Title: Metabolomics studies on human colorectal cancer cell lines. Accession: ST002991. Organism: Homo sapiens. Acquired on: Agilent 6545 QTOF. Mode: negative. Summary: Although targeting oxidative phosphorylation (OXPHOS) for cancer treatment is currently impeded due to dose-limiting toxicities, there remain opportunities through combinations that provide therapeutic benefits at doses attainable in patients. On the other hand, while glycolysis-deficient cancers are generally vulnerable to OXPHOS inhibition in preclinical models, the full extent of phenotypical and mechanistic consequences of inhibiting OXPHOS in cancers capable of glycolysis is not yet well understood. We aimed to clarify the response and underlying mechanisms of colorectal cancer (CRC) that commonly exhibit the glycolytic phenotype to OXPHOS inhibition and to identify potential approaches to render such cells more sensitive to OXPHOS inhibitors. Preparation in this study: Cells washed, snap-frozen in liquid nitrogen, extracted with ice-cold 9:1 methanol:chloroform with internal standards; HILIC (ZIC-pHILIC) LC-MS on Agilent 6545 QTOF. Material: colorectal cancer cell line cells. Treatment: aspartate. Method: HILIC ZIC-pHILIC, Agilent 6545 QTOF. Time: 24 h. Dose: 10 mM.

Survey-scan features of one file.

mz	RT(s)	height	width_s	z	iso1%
292.911	921	5.4e3	35	-	-
122.982	921	3.9e3	39	-	-
155.962	921	3.4e3	45	-	-
138.942	921	3.1e3	37	-	-
339.199	921	3.1e3	41	-	-
233.039	921	2.8e3	48	-	-
280.903	921	2.5e3	49	-	-
113.024	921	2.4e3	26	-	-
96.990	923	4.5e3	3	-	-
394.998	923	4.1e3	15	-	-
361.006	923	2.7e3	26	-	-
311.188	923	2.3e3	18	-	-
228.950	923	2.2e3	40	-	-
346.990	923	2.0e3	14	-	-
269.014	923	4.4e3	19	-	-
281.002	923	3.0e3	52	-	-
72.994	923	2.1e3	18	-	-
127.948	923	2.0e3	52	-	-
326.052	924	2.3e3	7	-	-
137.987	925	7.6e3	207	-	-
71.014	925	3.6e3	20	-	-
242.052	925	2.8e3	16	-	-
478.061	925	2.0e3	25	-	-
234.923	926	4.8e3	34	-	-
112.015	926	3.5e3	55	-	-
293.891	926	2.8e3	30	-	-
430.973	926	2.6e3	241	-	-
89.025	929	5.9e3	26	-	-
290.087	929	3.9e3	20	-	-
494.992	929	2.4e3	14	-	-
89.036	930	3.0e3	26	-	-
143.035	931	3.3e3	22	-	-
603.986	931	2.4e3	7	-	-
87.009	932	5.5e3	19	-	-
179.072	932	4.4e3	20	-	-
179.056	933	8.7e3	22	-	-
231.004	933	3.3e3	114	-	-
436.089	933	2.1e3	5	-	-
233.038	933	2.0e3	10	-	-
283.048	934	2.1e3	6	-	-
156.945	934	2.2e3	9	-	-
120.053	935	5.8e3	39	-	-
283.030	935	3.4e3	28	-	-
154.052	935	3.0e3	37	-	-
194.906	936	3.2e3	65	-	-
309.122	936	3.0e3	18	-	-
190.997	936	2.1e3	139	-	-
488.960	936	1.9e3	87	-	-
216.035	936	5.3e3	19	-	-
257.938	936	4.3e3	9	-	-
259.931	936	2.3e3	22	-	-
766.104	937	5.5e3	18	-	-
176.826	937	2.2e3	30	-	-
87.020	938	4.6e3	23	-	-
253.092	938	4.0e3	24	-	-
288.996	938	2.7e3	13	-	-
169.834	938	2.7e3	27	-	-
293.178	938	2.0e3	6	-	-
138.019	938	2.0e3	5	-	-
434.097	938	4.5e3	22	-	-
348.890	938	4.0e3	13	-	-
118.900	938	3.6e3	27	-	-
174.844	939	3.0e3	34	-	-
766.135	939	2.8e3	6	-	-
253.111	939	2.6e3	22	-	-
434.120	939	2.4e3	9	-	-
118.914	939	2.0e3	16	-	-
326.037	940	3.7e3	6	-	-
92.928	940	8.4e3	18	-	-
312.907	940	5.8e3	22	-	-
382.549	940	3.7e3	18	2	38
255.821	940	3.0e3	14	-	-
150.889	940	2.4e3	25	-	-
195.810	940	2.1e3	13	-	-
233.942	941	5.2e3	58	-	-
270.898	941	3.1e3	33	-	-
212.947	941	2.9e3	7	-	-
382.571	941	2.0e3	14	-	-
160.842	941	1.9e3	23	-	-
252.014	942	7.2e3	30	-	-
154.037	942	6.4e3	46	-	-
268.900	942	6.0e3	35	-	-
258.940	942	5.5e3	91	-	-
211.948	942	3.8e3	32	-	-
330.917	942	3.7e3	21	-	-
268.920	942	3.0e3	34	-	-
347.099	942	2.4e3	22	-	-
96.923	942	2.1e3	15	-	-
471.939	942	2.0e3	81	-	-
289.088	942	7.1e3	18	-	-
94.925	942	6.2e3	18	-	-
134.865	942	4.8e3	26	-	-
94.938	942	3.6e3	16	-	-
342.024	942	2.9e3	53	-	-
419.080	942	2.0e3	41	-	-
174.828	943	6.4e3	34	-	-
212.931	943	5.3e3	31	-	-
168.851	943	5.2e3	34	-	-
181.006	943	2.3e3	80	-	-
254.881	943	2.2e3	26	-	-
167.836	943	2.1e3	28	-	-
136.863	943	2.0e3	29	-	-
162.839	943	2.0e3	16	-	-
211.931	944	6.9e3	31	-	-
336.898	944	5.7e3	85	-	-
288.973	944	5.2e3	37	-	-
252.033	944	4.0e3	28	-	-
257.936	944	4.0e3	37	-	-
197.808	944	2.7e3	13	-	-
132.882	944	2.6e3	29	-	-
366.908	944	2.1e3	30	-	-
78.919	944	9.3e3	25	-	-
170.848	944	7.4e3	34	-	-
172.846	944	6.1e3	33	-	-
92.940	944	4.6e3	19	-	-
198.971	944	4.6e3	166	-	-
290.908	944	3.4e3	23	-	-
257.819	944	3.3e3	13	-	-
314.904	944	3.2e3	16	-	-
350.866	944	2.9e3	32	-	-
196.920	944	2.2e3	48	-	-
346.892	945	5.9e3	6	-	-
196.903	945	4.0e3	55	-	-
329.116	945	2.2e3	75	-	-
80.928	946	4.7e3	26	-	-
326.031	946	4.4e3	74	-	-
98.967	946	2.5e3	26	-	-
311.909	946	2.0e3	22	-	-
348.868	947	8.8e3	31	-	-
364.888	947	7.2e3	37	-	-
287.930	947	5.0e3	37	-	-
348.889	947	4.6e3	5	-	-
214.914	947	4.5e3	48	-	-
132.868	947	4.3e3	28	-	-
526.067	947	2.1e3	10	-	-
118.915	948	1.9e3	14	-	-
477.726	949	2.1e3	26	-	-
289.908	950	4.3e3	34	-	-
78.930	950	3.7e3	26	-	-
336.918	950	2.9e3	32	-	-
291.085	950	8.2e3	21	-	-
212.947	950	2.8e3	10	-	-
139.015	950	2.5e3	81	-	-
347.057	951	3.4e3	16	-	-
560.899	951	3.1e3	9	-	-
494.992	951	2.8e3	12	-	-
171.832	951	2.3e3	32	-	-
290.069	952	5.1e3	18	-	-
344.040	952	2.3e3	32	-	-
247.446	952	2.2e3	11	-	-
368.043	953	3.7e3	23	-	-
290.087	953	3.5e3	14	-	-
444.994	953	3.2e3	14	-	-
224.065	953	3.1e3	20	-	-
478.061	953	2.0e3	22	-	-
222.082	953	3.8e3	20	-	-
337.925	953	2.6e3	9	-	-
214.931	953	2.5e3	53	-	-
366.885	954	4.2e3	39	-	-
234.923	955	8.1e3	37	-	-
346.077	955	6.2e3	6	-	-
346.892	955	5.5e3	12	-	-
213.088	955	3.1e3	22	-	-
326.050	955	2.7e3	15	-	-
156.944	955	2.4e3	5	-	-
222.065	955	8.2e3	17	-	-
394.997	955	4.3e3	74	-	-
348.890	955	3.9e3	10	-	-
269.013	955	3.6e3	26	-	-
168.043	955	3.0e3	18	-	-
189.035	955	2.1e3	20	-	-
281.001	956	3.0e3	20	-	-
217.066	957	5.1e3	18	-	-
219.046	957	3.7e3	19	-	-
290.907	957	3.1e3	12	-	-
247.451	958	2.2e3	7	-	-
60.010	959	3.7e3	92	-	-
244.985	959	3.0e3	111	-	-
123.902	959	2.0e3	33	-	-
238.978	959	3.9e3	117	-	-
544.990	959	2.4e3	13	-	-
219.064	959	2.2e3	18	-	-
269.033	959	1.9e3	11	-	-
724.074	960	3.7e3	18	-	-
269.017	960	2.9e3	5	-	-
383.198	960	2.3e3	16	-	-
541.055	961	3.4e3	18	-	-
746.054	961	2.1e3	16	-	-
684.081	961	5.2e3	19	1	31
174.971	961	4.1e3	5	-	-
87.057	961	3.4e3	16	-	-
603.986	961	2.4e3	3	-	-
147.029	962	4.8e3	72	-	-
383.175	962	4.5e3	16	-	-
541.081	963	2.2e3	19	-	-
311.901	963	2.2e3	26	-	-
361.124	963	2.0e3	16	-	-
195.067	964	8.9e3	41	-	-
186.088	964	4.2e3	21	-	-
562.033	965	3.7e3	18	-	-
494.992	965	2.7e3	8	-	-
416.110	965	2.3e3	7	-	-
418.098	965	3.7e3	4	-	-
138.001	966	3.5e3	60	-	-
186.106	966	2.2e3	24	-	-
181.071	967	6.5e3	18	-	-
87.045	967	4.6e3	18	-	-
234.940	967	3.8e3	25	-	-
181.088	967	2.7e3	22	-	-
312.901	967	2.0e3	7	-	-
234.925	968	7.0e3	7	-	-
560.898	968	5.1e3	5	-	-
154.055	968	2.1e3	14	-	-
157.036	969	3.2e3	20	-	-
391.906	969	2.6e3	22	-	-
293.890	969	3.7e3	16	-	-
181.044	969	3.4e3	19	-	-
131.034	969	3.2e3	21	-	-
218.085	969	2.4e3	5	-	-
310.901	970	9.0e3	34	-	-
181.028	970	7.6e3	16	-	-
292.911	970	6.8e3	18	-	-
313.951	970	5.4e3	24	-	-
294.900	970	3.2e3	28	-	-
257.077	970	2.2e3	24	-	-
235.953	971	5.0e3	26	-	-
115.934	971	2.7e3	22	-	-
446.040	971	2.4e3	18	-	-
380.860	971	2.0e3	20	-	-
233.020	971	6.3e3	62	-	-
137.936	971	3.8e3	16	-	-
416.111	971	3.2e3	9	-	-
254.987	971	2.6e3	16	-	-
132.938	971	2.1e3	37	-	-
319.099	972	3.7e3	19	-	-
411.089	972	3.3e3	18	-	-
336.918	972	2.1e3	33	-	-
267.160	972	2.1e3	19	-	-
315.930	972	2.0e3	16	-	-
144.976	973	2.5e3	10	-	-
214.970	973	2.3e3	14	-	-
256.095	973	6.2e3	19	-	-
337.925	973	5.8e3	76	-	-
435.104	973	2.7e3	4	-	-
153.012	973	2.0e3	16	-	-
362.058	973	1.9e3	16	-	-
156.948	974	6.9e3	13	-	-
155.962	974	4.9e3	22	-	-
152.996	974	3.6e3	14	-	-
233.039	974	3.6e3	55	-	-
193.005	974	3.2e3	20	-	-
256.114	974	3.1e3	20	-	-
418.098	974	3.1e3	11	-	-
282.090	974	2.9e3	16	-	-
235.972	974	2.5e3	27	-	-
135.030	974	2.1e3	28	-	-
360.068	975	3.0e3	20	-	-
157.051	975	2.4e3	28	-	-
78.959	975	6.5e3	14	-	-
192.988	975	5.6e3	19	-	-
218.067	975	5.4e3	24	-	-
197.022	975	5.0e3	20	-	-
218.084	975	2.7e3	17	-	-
494.993	975	2.2e3	4	-	-
228.949	975	2.2e3	28	-	-
96.989	976	5.8e3	5	-	-
197.039	976	2.9e3	12	-	-
241.071	976	2.5e3	26	-	-
196.053	976	2.1e3	22	-	-
581.957	976	2.0e3	43	-	-
156.959	977	4.5e3	7	-	-
125.001	977	3.8e3	20	-	-
274.880	977	2.0e3	27	-	-
276.968	978	2.6e3	12	-	-
207.005	978	2.3e3	11	-	-
310.922	978	3.2e3	7	-	-
172.012	978	2.8e3	16	-	-
1047.902	978	2.5e3	34	-	-
202.033	978	2.3e3	17	-	-
369.992	979	6.1e3	13	-	-
143.035	979	3.3e3	5	-	-
373.102	979	1.9e3	29	-	-
140.033	980	4.6e3	14	-	-
294.016	980	3.9e3	16	-	-
340.077	980	2.8e3	20	-	-
226.049	980	2.2e3	20	-	-
189.033	980	4.2e3	53	-	-
166.070	981	2.3e3	20	-	-
125.015	981	1.9e3	20	-	-
259.110	982	5.6e3	10	-	-
131.060	982	2.5e3	15	-	-
140.047	982	2.0e3	19	-	-
257.099	982	2.0e3	31	-	-
165.019	982	9.0e3	20	1	16
351.982	982	3.6e3	14	-	-
239.022	982	3.1e3	37	-	-
120.054	983	7.7e3	57	-	-
560.898	983	7.0e3	12	-	-
131.046	983	4.9e3	24	-	-
370.015	984	3.1e3	14	-	-
196.027	984	3.0e3	22	-	-
130.051	984	2.9e3	13	-	-
603.984	984	2.8e3	5	-	-
180.026	984	2.5e3	18	-	-
130.063	984	2.1e3	5	-	-
299.138	984	9.3e3	12	1	32
281.002	984	3.6e3	62	-	-
180.059	984	2.4e3	14	-	-
607.139	984	2.2e3	10	-	-
563.175	984	2.0e3	11	-	-
101.036	985	5.6e3	36	-	-
298.988	985	3.5e3	14	-	-
339.923	985	3.3e3	64	-	-
311.109	985	2.1e3	14	-	-
139.014	985	1.9e3	5	-	-
339.902	986	5.9e3	62	-	-
293.175	986	3.6e3	78	-	-
320.028	986	2.4e3	30	-	-
340.071	986	2.4e3	14	-	-
585.159	986	2.1e3	11	-	-
359.141	986	2.1e3	11	-	-
148.991	986	2.1e3	14	-	-
242.071	987	8.0e3	39	-	-
121.029	987	4.2e3	25	-	-
121.043	987	2.7e3	24	-	-
374.091	988	2.4e3	26	-	-
238.996	988	1.9e3	5	-	-
353.078	988	4.5e3	47	-	-
173.045	988	2.7e3	15	-	-
352.097	989	9.2e3	11	-	-
372.021	989	7.0e3	27	1	19
469.095	989	2.3e3	17	-	-
513.059	989	2.0e3	14	-	-
417.186	990	5.4e3	26	-	-
238.127	990	3.5e3	38	-	-
362.007	990	2.7e3	11	-	-
302.119	990	2.5e3	14	-	-
389.076	990	1.9e3	65	-	-
333.050	990	6.6e3	20	-	-
302.098	990	4.7e3	14	-	-
368.108	990	4.0e3	26	-	-
373.082	990	3.5e3	76	-	-
329.117	990	2.8e3	30	-	-
438.983	990	2.4e3	21	-	-
311.188	990	2.2e3	47	-	-
116.035	990	2.0e3	16	-	-
326.036	991	4.6e3	9	-	-
333.070	991	3.7e3	14	-	-
353.100	991	3.0e3	34	-	-
435.082	992	8.5e3	19	-	-
350.060	992	7.8e3	24	-	-
283.048	992	5.3e3	42	-	-
659.120	992	3.2e3	16	-	-
242.099	992	2.5e3	8	-	-
360.032	992	2.5e3	20	-	-
111.002	992	2.4e3	9	-	-
366.012	992	2.3e3	23	-	-
185.056	992	2.3e3	20	-	-
562.871	992	7.7e3	67	-	-
265.019	992	4.7e3	17	-	-
116.929	992	2.3e3	61	-	-
477.727	992	2.2e3	32	-	-
300.000	992	2.1e3	22	-	-
240.160	992	2.1e3	34	-	-
252.033	992	2.0e3	13	-	-
366.108	993	6.2e3	29	-	-
252.014	993	3.7e3	18	-	-
418.098	993	3.5e3	13	-	-
130.060	993	2.5e3	7	-	-
265.037	993	2.4e3	10	-	-
463.090	993	2.3e3	18	-	-
205.070	993	2.2e3	41	-	-
81.047	993	2.1e3	24	-	-
170.061	993	1.9e3	7	-	-
344.037	994	4.6e3	18	-	-
1008.165	994	4.2e3	14	1	53
360.009	994	3.8e3	20	-	-
170.046	994	3.6e3	13	-	-
695.077	994	3.3e3	16	1	36
491.078	994	2.9e3	18	-	-
366.039	994	2.6e3	15	-	-
112.040	994	2.2e3	9	-	-
95.953	994	2.1e3	14	-	-
695.106	994	2.1e3	9	-	-
261.091	994	7.5e3	16	-	-
177.034	994	6.9e3	16	-	-
299.137	994	5.8e3	11	-	-
144.065	994	4.8e3	16	-	-
260.107	994	3.5e3	18	-	-
191.017	994	3.2e3	14	-	-
331.000	994	2.8e3	34	-	-
436.085	994	2.6e3	14	-	-
310.076	994	2.6e3	14	-	-
673.095	994	2.5e3	18	-	-
651.111	994	2.3e3	14	-	-
321.086	995	9.2e3	18	1	20
288.085	995	5.6e3	19	-	-
435.105	995	4.7e3	20	-	-
228.117	995	4.2e3	16	-	-
198.088	995	3.5e3	16	-	-
